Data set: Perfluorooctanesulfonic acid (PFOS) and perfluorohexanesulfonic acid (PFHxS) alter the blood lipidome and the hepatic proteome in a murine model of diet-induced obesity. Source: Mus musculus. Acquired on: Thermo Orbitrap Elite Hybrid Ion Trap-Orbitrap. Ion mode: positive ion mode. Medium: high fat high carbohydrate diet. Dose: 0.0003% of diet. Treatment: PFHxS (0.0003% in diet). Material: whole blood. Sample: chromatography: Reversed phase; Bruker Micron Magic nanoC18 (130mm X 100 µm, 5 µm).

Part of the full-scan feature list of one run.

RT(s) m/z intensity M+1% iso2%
2300 711.281 6.0e3 33 -
2300 706.326 1.9e3 - -
2300 658.412 1.7e3 99 -
2300 746.464 1.5e3 - -
2302 367.085 2.2e3 - -
2302 437.326 1.8e3 - -
2302 495.326 1.7e3 - -
2302 365.265 1.2e3 - -
2302 636.901 1.2e3 - -
2302 768.477 1.0e3 115 -
2302 395.294 1.0e3 - -
2304 385.274 1.3e4 22 -
2304 367.992 9.9e3 - -
2304 526.291 5.0e3 28 -
2304 548.273 2.7e3 - -
2304 724.451 1.9e3 76 -
2304 814.557 1.6e3 - -
2304 377.266 1.6e3 - -
2304 529.349 1.1e3 - -
2304 791.561 1.1e3 - -
2304 444.202 1.1e3 - -
2306 462.213 1.2e4 25 -
2306 564.089 3.4e3 - -
2306 680.424 2.2e3 73 -
2306 702.939 1.6e3 - -
2306 575.411 1.6e3 - -
2306 388.115 1.3e3 - -
2306 480.224 1.2e3 - -
2306 516.305 9.3e2 - -
2306 764.196 8.3e2 - -
2308 568.338 1.1e4 35 -
2308 491.085 1.7e3 - -
2308 807.571 1.5e3 - -
2308 614.887 8.7e2 - -
2308 585.376 8.2e2 - -
2311 636.398 1.7e3 - -
2311 512.194 1.4e3 - -
2311 530.138 1.2e3 - -
2311 610.985 1.2e3 - -
2311 746.966 1.2e3 - -
2311 619.133 7.8e2 - -
2313 502.292 8.8e3 26 -
2313 361.273 7.0e3 22 -
2313 524.273 4.7e3 31 -
2313 369.122 3.5e3 - -
2313 365.114 2.4e3 - -
2313 702.438 2.2e3 - -
2313 402.300 2.1e3 - -
2313 409.293 1.4e3 - -
2313 798.562 1.2e3 - -
2313 592.372 9.8e2 - -
2313 476.039 8.3e2 - -
2313 355.463 8.1e2 - -
2315 397.042 1.0e4 17 14
2315 502.328 9.0e3 32 -
2315 627.532 2.0e3 - -
2315 621.075 1.7e3 - -
2315 768.152 1.7e3 - -
2315 393.298 1.2e3 - -
2315 421.992 9.3e2 - -
2315 784.166 8.5e2 - -
2317 520.339 1.2e4 30 -
2317 419.995 5.4e3 - -
2317 391.152 3.3e3 - -
2317 542.321 3.0e3 - -
2317 639.087 2.7e3 50 -
2317 364.260 2.2e3 - -
2317 531.385 1.9e3 - -
2317 429.297 1.5e3 - -
2317 398.080 1.5e3 - -
2317 490.107 1.3e3 - -
2317 483.248 9.7e2 - -
2317 533.042 8.9e2 - -
2317 354.683 8.6e2 - -
2322 547.057 5.0e3 34 30
2322 517.101 1.4e3 - -
2322 497.166 1.0e3 - -
2326 577.124 5.5e3 - -
2326 603.532 2.9e3 - -
2326 487.360 2.5e3 - -
2326 402.988 2.3e3 - -
2326 638.127 1.1e3 - -
2326 492.034 1.0e3 - -
2326 466.128 9.1e2 - -
2326 816.573 8.7e2 - -
2329 563.089 9.2e3 - -
2329 619.438 1.2e3 - -
2329 381.262 1.2e3 - -
2329 442.011 1.1e3 - -
2329 567.324 1.0e3 - -
2332 380.077 4.2e3 - -
2332 605.135 2.8e3 - -
2332 607.114 1.6e3 - -
2332 404.944 1.2e3 - -
2332 501.107 1.1e3 - -
2332 455.350 9.8e2 - -
2332 669.173 9.5e2 - -
2332 511.338 8.3e2 - -
2332 854.247 7.9e2 - -
2335 531.117 3.9e3 - -
2335 484.282 1.6e3 - -
2335 764.197 1.1e3 - -
2335 354.652 9.6e2 - -
2335 834.238 9.1e2 - -
2335 628.537 9.1e2 - -
2335 663.464 9.0e2 - -
2335 564.128 7.3e2 - -
2337 455.137 1.8e3 - -
2337 360.066 1.5e3 - -
2337 399.039 1.3e3 - -
2337 596.136 1.0e3 - -
2337 419.277 8.9e2 - -
2338 766.155 4.6e3 - -
2338 398.041 1.8e3 - -
2338 491.085 1.7e3 - -
2338 814.630 9.6e2 - -
2338 638.307 8.4e2 - -
2338 361.234 7.2e2 - -
2341 401.254 1.4e3 - -
2341 873.200 9.4e2 - -
2343 532.118 1.6e3 - -
2343 355.410 1.2e3 - -
2343 783.185 1.1e3 - -
2343 1151.280 1.0e3 - -
2343 499.128 8.1e2 - -
2344 453.140 1.2e4 - -
2344 380.135 9.7e3 20 -
2344 387.289 2.5e3 - -
2344 710.166 1.4e3 - -
2344 606.136 1.2e3 - -
2344 778.229 1.0e3 - -
2344 548.094 1.0e3 - -
2344 443.067 1.0e3 - -
2344 472.097 9.1e2 - -
2344 513.354 8.5e2 - -
2344 565.565 7.8e2 - -
2346 431.069 7.4e3 - -
2346 667.174 2.7e3 63 -
2346 367.070 8.9e2 - -
2346 948.219 8.3e2 - -
2346 622.077 8.0e2 - -
2348 421.233 9.5e3 23 -
2348 565.087 2.2e3 - -
2348 429.318 1.3e3 - -
2348 435.344 8.9e2 - -
2348 769.151 8.4e2 - -
2350 399.251 6.1e3 - -
2350 365.135 5.3e3 21 -
2350 599.114 5.3e3 29 -
2350 713.443 1.8e3 - -
2350 354.675 1.4e3 - -
2350 355.492 1.2e3 - -
2350 355.450 9.6e2 - -
2351 664.461 1.4e3 - -
2351 533.364 1.1e3 - -
2351 483.151 1.0e3 - -
2351 469.329 9.6e2 - -
2351 355.553 9.3e2 - -
2351 909.237 8.7e2 - -
2351 1072.306 8.2e2 106 -
2351 397.311 8.1e2 - -
2351 693.116 7.7e2 - -
2351 373.044 7.7e2 - -
2351 589.104 6.7e2 - -
2353 669.416 2.9e3 53 -
2353 454.141 2.6e3 - -
2353 647.435 1.4e3 - -
2353 480.157 1.1e3 - -
2353 705.210 7.3e2 - -
2355 625.391 4.3e3 36 -
2355 407.207 2.1e3 - -
2355 620.435 1.7e3 - -
2355 489.339 1.5e3 - -
2355 603.408 1.2e3 - -
2355 469.136 1.0e3 - -
2355 927.267 1.0e3 - -
2357 581.364 6.2e3 32 -
2357 445.313 3.2e3 - -
2357 355.356 1.1e3 - -
2357 395.352 8.6e2 - -
2357 442.011 7.6e2 - -
2359 383.128 1.5e3 - -
2359 532.383 1.2e3 - -
2359 713.107 1.2e3 - -
2359 530.138 1.1e3 - -
2359 355.510 8.8e2 - -
2360 537.339 6.3e3 31 -
2360 401.288 5.6e3 22 -
2360 460.197 2.0e3 - -
2360 479.260 1.8e3 - -
2360 576.409 1.5e3 - -
2360 639.106 1.3e3 - -
2360 355.441 9.7e2 - -
2362 405.222 6.7e3 27 -
2362 493.313 5.9e3 - -
2362 357.260 2.8e3 - -
2362 354.703 1.2e3 - -
2362 515.356 9.4e2 - -
2362 355.348 8.7e2 - -
2362 355.545 8.6e2 - -
2362 607.134 8.1e2 - -
2364 449.287 4.3e3 - -
2364 623.092 1.2e3 - -
2364 354.757 1.1e3 - -
2364 354.616 1.0e3 - -
2368 741.193 7.3e3 64 50
2368 405.262 3.8e3 - -
2368 396.068 1.5e3 - -
2368 354.671 1.4e3 - -
2374 383.204 6.0e3 - -
2374 365.320 2.0e3 - -
2374 355.334 1.6e3 - -
2374 355.388 1.2e3 - -
2374 434.087 1.1e3 - -
2374 354.746 1.0e3 - -
2374 443.068 8.7e2 - -
2374 376.259 6.6e2 - -
2375 353.344 2.3e3 - -
2375 355.431 1.2e3 - -
2375 355.342 8.9e2 - -
2375 909.238 8.0e2 - -
2375 537.966 7.7e2 - -
2375 619.133 6.7e2 - -
2378 478.207 2.2e3 - -
2378 354.806 1.8e3 - -
2378 355.485 1.2e3 - -
2378 399.075 1.1e3 - -
2378 354.814 9.9e2 - -
2378 778.231 7.5e2 - -
2378 457.045 6.7e2 - -
2381 417.039 6.4e3 - -
2381 637.107 4.1e3 42 -
2381 471.096 3.9e3 28 -
2381 364.082 2.9e3 - -
2381 355.338 1.5e3 - -
2381 363.289 1.3e3 - -
2381 731.604 8.5e2 - -
2381 582.102 6.9e2 - -
2384 620.098 8.7e2 - -
2384 468.308 8.6e2 - -
2384 483.151 8.1e2 - -
2384 387.290 8.0e2 - -
2384 607.134 6.9e2 - -
2384 641.069 6.8e2 - -
2387 611.167 1.2e3 - -
2387 354.760 8.6e2 - -
2390 466.129 9.8e2 - -
2390 597.153 9.6e2 - -
2390 1042.266 9.2e2 - -
2391 354.708 1.4e3 - -
2391 354.778 1.3e3 - -
2391 675.379 8.6e2 - -
2391 354.572 7.5e2 - -
2393 631.352 8.5e2 - -
2393 581.121 7.7e2 - -
2395 494.184 1.3e3 - -
2395 414.057 1.1e3 - -
2395 813.520 1.1e3 - -
2395 649.123 9.9e2 - -
2395 355.614 7.5e2 - -
2395 399.326 7.2e2 - -
2396 637.145 5.4e3 - -
2396 426.358 2.0e3 - -
2396 791.475 1.4e3 - -
2396 769.493 1.4e3 - -
2396 355.407 1.2e3 - -
2396 354.766 1.0e3 - -
2396 355.557 8.1e2 - -
2399 703.422 1.6e3 - -
2399 747.449 1.4e3 - -
2399 725.467 1.3e3 - -
2400 629.194 1.2e4 64 -
2400 394.162 2.9e3 - -
2400 596.154 2.0e3 - -
2400 681.441 9.1e2 - -
2400 714.090 6.6e2 - -
2400 515.122 6.5e2 - -
2402 659.396 1.1e3 - -
2402 402.358 8.8e2 - -
2402 355.580 8.5e2 - -
2402 497.166 8.2e2 - -
2402 354.561 7.3e2 - -
2402 1077.261 6.5e2 - -
2404 355.452 1.2e3 - -
2404 354.720 1.1e3 - -
2404 699.056 7.5e2 - -
2405 594.157 9.2e3 57 -
2405 360.067 2.2e3 - -
2405 580.123 2.2e3 - -
2405 354.615 1.4e3 - -
2405 390.112 7.1e2 - -
2407 355.487 1.4e3 - -
2407 669.173 7.8e2 - -
2408 355.564 1.1e3 - -
2408 355.479 1.1e3 - -
2408 354.689 1.1e3 - -
2408 354.566 8.9e2 - -
2408 751.481 7.2e2 - -
2411 638.144 1.8e3 - -
2411 707.454 1.0e3 - -
2411 355.549 9.6e2 - -
2411 362.913 8.6e2 - -
2411 391.109 6.6e2 - -
2413 407.201 8.2e3 29 -
2413 663.428 8.9e2 - -
2413 619.402 8.6e2 - -
2413 458.972 6.8e2 - -
2415 354.763 1.2e3 - -
2415 354.192 1.1e3 - -
2415 641.069 7.3e2 - -
2418 575.375 1.1e3 - -
2418 487.092 1.0e3 - -
2421 355.533 1.1e3 - -
2421 653.142 9.8e2 - -
2421 705.477 6.9e2 - -
2423 595.136 4.0e3 55 34
2423 683.432 2.0e3 - -
2423 727.459 1.6e3 - -
2423 487.324 1.0e3 - -
2423 565.105 1.0e3 - -
2423 443.297 9.3e2 - -
2423 360.324 6.8e2 - -
2423 379.300 6.7e2 - -
2427 639.406 2.8e3 35 -
2427 433.256 1.4e3 - -
2427 354.724 1.3e3 - -
2427 617.425 1.0e3 - -
2427 355.610 1.0e3 - -
2427 634.452 1.0e3 - -
2427 477.282 8.5e2 - -
2427 610.986 7.1e2 - -
2430 595.380 3.4e3 37 -
2430 354.576 1.2e3 - -
2430 354.713 1.2e3 - -
2430 573.398 1.0e3 - -
2430 355.712 6.8e2 - -
2432 551.354 5.0e3 27 -
2432 415.303 2.2e3 - -
2432 354.674 1.9e3 - -
2432 354.731 1.4e3 - -
2432 355.366 1.1e3 - -
2432 355.552 1.1e3 - -
2432 355.428 1.0e3 - -
2432 354.556 9.2e2 - -
2432 546.399 8.9e2 - -
2432 523.133 7.9e2 - -
2432 575.104 7.5e2 - -
2432 355.615 7.1e2 - -
2433 371.276 2.3e3 - -
2433 355.461 1.6e3 39 -
2433 354.652 1.4e3 - -
2433 529.373 9.6e2 - -
2433 441.321 9.5e2 - -
2433 354.591 9.1e2 - -
2433 355.580 8.9e2 - -
2433 485.347 8.2e2 - -
2436 419.277 7.3e3 27 -
2436 463.302 7.3e3 27 -
2436 507.328 5.6e3 32 -
2436 375.250 3.2e3 19 -
2436 354.640 1.6e3 - -
2436 354.683 1.3e3 - -
2436 355.406 1.3e3 - -
2438 417.040 5.4e3 - -
2438 425.215 3.8e3 - -
2438 354.771 1.4e3 - -
2438 376.094 8.6e2 - -
2439 354.627 1.6e3 - -
2439 355.518 1.2e3 - -
2439 536.165 7.5e2 - -
2442 355.429 1.1e3 - -
2443 554.174 7.3e3 42 29
2443 353.268 3.7e3 21 -
2443 354.817 1.6e3 - -
2443 354.740 1.3e3 - -
2443 355.573 9.3e2 - -
2447 355.359 1.4e3 - -
2447 398.082 1.1e3 - -
2447 466.244 7.6e2 - -
2448 354.600 1.4e3 - -
2448 355.472 1.1e3 - -
2448 355.410 9.1e2 - -
2448 605.422 9.0e2 - -
2448 439.203 7.7e2 - -
2448 397.310 6.6e2 - -
2451 355.321 1.2e3 - -
2451 1077.261 7.9e2 - -
2451 354.192 7.2e2 - -
2453 354.677 1.5e3 - -
2453 517.370 1.2e3 - -
2453 561.396 1.0e3 - -
2453 570.191 9.9e2 - -
2453 355.674 8.2e2 - -
2453 835.238 6.6e2 - -
2454 383.141 9.7e3 23 -
2454 530.139 8.7e2 - -
2455 595.135 4.1e3 - -
2455 419.201 2.6e3 40 -
2455 537.148 1.1e3 - -
2455 557.172 9.7e2 - -
